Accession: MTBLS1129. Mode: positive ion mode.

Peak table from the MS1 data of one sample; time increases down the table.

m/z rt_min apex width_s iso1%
194.139 0.35 2.4e4 1 -
318.129 0.35 2.3e4 2 14
195.003 0.35 1.6e4 2 -
361.211 0.35 9.5e3 1 -
337.172 0.35 9.0e3 2 -
241.032 0.35 8.1e3 3 -
438.056 0.35 7.9e3 2 -
150.112 0.35 7.4e3 2 -
443.063 0.35 6.5e3 1 -
205.067 0.35 6.1e3 1 -
399.145 0.35 5.8e3 1 -
189.134 0.35 4.9e3 1 -
333.179 0.35 3.9e3 1 -
551.961 0.35 3.5e3 2 -
374.098 0.35 3.5e3 1 -
176.992 0.35 3.5e3 2 -
158.091 0.35 3.2e3 1 -
202.072 0.36 1.9e4 2 -
419.215 0.36 1.8e4 1 -
400.098 0.36 1.5e4 2 -
367.139 0.36 9.8e3 1 -
375.189 0.36 7.1e3 1 -
386.062 0.36 3.4e3 2 -
162.475 0.36 2.1e4 1 -
250.093 0.36 2.0e4 2 -
208.060 0.36 1.5e4 2 -
103.038 0.36 1.4e4 2 -
294.076 0.36 1.4e4 2 -
511.100 0.36 1.1e4 1 22
102.091 0.36 1.0e4 2 -
394.036 0.36 9.2e3 6 19
240.099 0.36 9.1e3 2 -
360.108 0.36 7.7e3 2 -
326.032 0.36 6.8e3 2 -
84.044 0.36 6.3e3 2 -
211.072 0.36 6.0e3 1 -
172.059 0.36 4.7e3 2 -
908.266 0.36 4.5e3 2 -
449.965 0.36 3.6e3 2 -
147.076 0.36 3.3e3 2 -
279.120 0.37 1.6e4 2 -
148.060 0.37 1.4e4 7 -
266.070 0.37 1.4e4 1 -
122.027 0.37 1.2e4 2 -
204.087 0.37 1.2e4 2 -
382.091 0.37 1.1e4 2 -
176.066 0.37 1.1e4 2 -
243.101 0.37 8.2e3 2 -
97.028 0.37 8.2e3 3 -
160.097 0.37 8.0e3 2 -
344.087 0.37 6.8e3 2 -
256.083 0.37 6.3e3 2 -
492.016 0.37 5.3e3 5 17
192.058 0.37 4.4e3 2 27
340.020 0.37 3.7e3 3 -
320.075 0.37 3.0e3 2 -
529.968 0.37 3.0e3 3 -
270.064 0.37 1.5e4 3 -
282.119 0.37 1.3e4 3 10
226.071 0.37 1.2e4 2 -
311.118 0.37 7.9e3 1 -
218.049 0.37 6.9e3 2 -
746.213 0.37 5.1e3 2 25
212.041 0.37 4.4e3 3 -
383.080 0.37 4.3e3 3 -
498.063 0.37 3.9e3 7 42
652.231 0.37 3.3e3 2 -
332.095 0.38 1.6e4 2 -
584.161 0.38 7.4e3 2 22
420.004 0.38 6.2e3 3 -
398.995 0.38 6.1e3 5 -
479.047 0.38 5.8e3 4 -
249.155 0.38 4.8e3 2 -
481.082 0.38 4.6e3 6 -
465.052 0.38 4.6e3 2 -
663.092 0.38 4.6e3 2 -
83.060 0.38 4.0e3 2 -
594.231 0.38 3.7e3 2 -
115.050 0.38 3.1e3 2 -
679.066 0.38 3.0e3 2 -
116.071 0.38 1.7e4 2 -
244.082 0.38 1.6e4 2 -
641.098 0.38 1.4e4 2 17
427.095 0.38 1.3e4 2 -
814.283 0.38 4.9e3 2 -
351.069 0.38 4.5e3 2 -
329.194 0.38 3.2e3 2 -
568.185 0.38 3.2e3 2 -
401.120 0.38 3.2e3 2 -
312.071 0.38 3.0e3 5 -
403.085 0.39 1.6e4 2 -
803.156 0.39 9.6e3 2 21
438.101 0.39 8.2e3 2 17
422.126 0.39 7.4e3 2 -
867.240 0.39 6.6e3 2 30
589.152 0.39 5.6e3 2 -
272.065 0.39 4.7e3 3 24
361.217 0.39 4.5e3 2 -
333.214 0.39 4.3e3 1 -
127.036 0.39 3.9e3 2 -
374.217 0.39 3.4e3 2 -
369.251 0.39 3.3e3 3 -
488.259 0.39 3.0e3 2 -
287.197 0.40 2.2e4 1 -
517.265 0.40 1.8e4 1 23
178.086 0.40 1.6e4 2 -
194.047 0.40 1.4e4 2 -
338.184 0.40 1.3e4 2 -
305.206 0.40 1.2e4 2 -
228.978 0.40 1.2e4 3 -
379.059 0.40 1.1e4 2 -
360.225 0.40 1.1e4 2 -
319.141 0.40 9.8e3 2 24
330.060 0.40 9.3e3 1 -
136.061 0.40 9.3e3 2 -
311.093 0.40 9.3e3 1 -
405.202 0.40 9.0e3 1 -
363.084 0.40 8.1e3 2 -
304.162 0.40 7.9e3 3 -
314.084 0.40 6.4e3 2 -
112.050 0.40 6.2e3 2 -
461.273 0.40 5.9e3 2 -
88.021 0.40 5.4e3 2 -
485.139 0.40 5.1e3 1 -
272.173 0.40 4.5e3 1 -
347.194 0.40 4.5e3 2 -
343.102 0.40 4.3e3 1 -
177.007 0.40 4.1e3 1 -
851.266 0.40 4.0e3 2 -
375.223 0.40 3.9e3 2 -
664.117 0.40 3.6e3 2 -
179.048 0.40 3.4e3 1 -
542.071 0.40 3.1e3 2 -
386.025 0.40 3.0e3 2 -
346.042 0.40 2.9e3 3 -
263.018 0.40 1.8e4 2 -
172.134 0.40 1.8e4 2 -
174.148 0.40 1.1e4 2 -
246.180 0.40 9.9e3 1 -
255.147 0.40 8.4e3 2 -
385.129 0.40 5.5e3 2 -
222.037 0.40 4.6e3 4 -
146.027 0.41 2.2e4 2 -
192.032 0.41 1.2e4 2 -
100.021 0.41 4.8e3 2 -
492.023 0.41 4.2e3 4 45
136.932 0.41 1.9e4 10 -
244.117 0.41 1.1e4 2 -
216.122 0.41 9.9e3 2 -
391.032 0.41 8.4e3 7 10
301.016 0.41 7.9e3 7 -
161.980 0.41 6.5e3 6 -
452.923 0.41 5.4e3 6 -
436.951 0.41 5.3e3 6 -
180.975 0.41 3.6e3 6 -
196.952 0.41 3.3e3 7 -
193.931 0.42 7.6e3 9 -
318.096 0.42 6.8e3 2 -
435.058 0.42 5.2e3 6 21
254.017 0.42 5.1e3 4 -
187.078 0.42 3.8e3 4 -
302.123 0.42 4.8e3 2 -
332.967 0.42 4.3e3 4 -
281.072 0.42 3.2e3 4 -
344.033 0.42 2.9e3 5 -
191.040 0.43 1.3e4 8 16
238.564 0.43 1.3e4 8 15
366.073 0.43 5.2e3 8 -
277.035 0.43 3.7e3 5 -
434.074 0.43 3.4e3 3 -
309.008 0.43 3.0e3 3 -
159.001 0.43 6.5e3 8 -
121.520 0.43 3.6e3 9 -
130.526 0.44 1.7e4 8 -
462.082 0.44 6.1e3 3 -
294.005 0.44 3.1e3 4 -
249.046 0.44 1.2e4 10 24
335.017 0.44 9.1e3 6 -
462.078 0.44 6.1e3 8 27
272.065 0.44 3.2e3 6 -
282.016 0.45 5.9e3 2 -
194.142 0.45 4.6e3 3 -
205.002 0.45 4.4e3 8 -
179.991 0.45 3.7e3 9 -
223.965 0.45 3.6e3 7 -
169.037 0.45 1.4e4 5 -
148.535 0.45 3.3e3 9 -
405.012 0.46 3.6e3 10 -
144.982 0.46 3.5e3 7 -
263.015 0.46 6.4e3 7 -
232.119 0.46 3.8e3 4 -
170.034 0.46 3.4e3 9 -
218.983 0.47 1.0e4 8 -
293.018 0.47 3.6e3 5 -
488.967 0.47 3.2e3 6 -
154.021 0.47 2.9e3 6 -
177.023 0.47 1.2e4 6 14
306.998 0.47 1.0e4 3 -
451.018 0.47 6.4e3 6 14
168.017 0.47 3.0e3 6 -
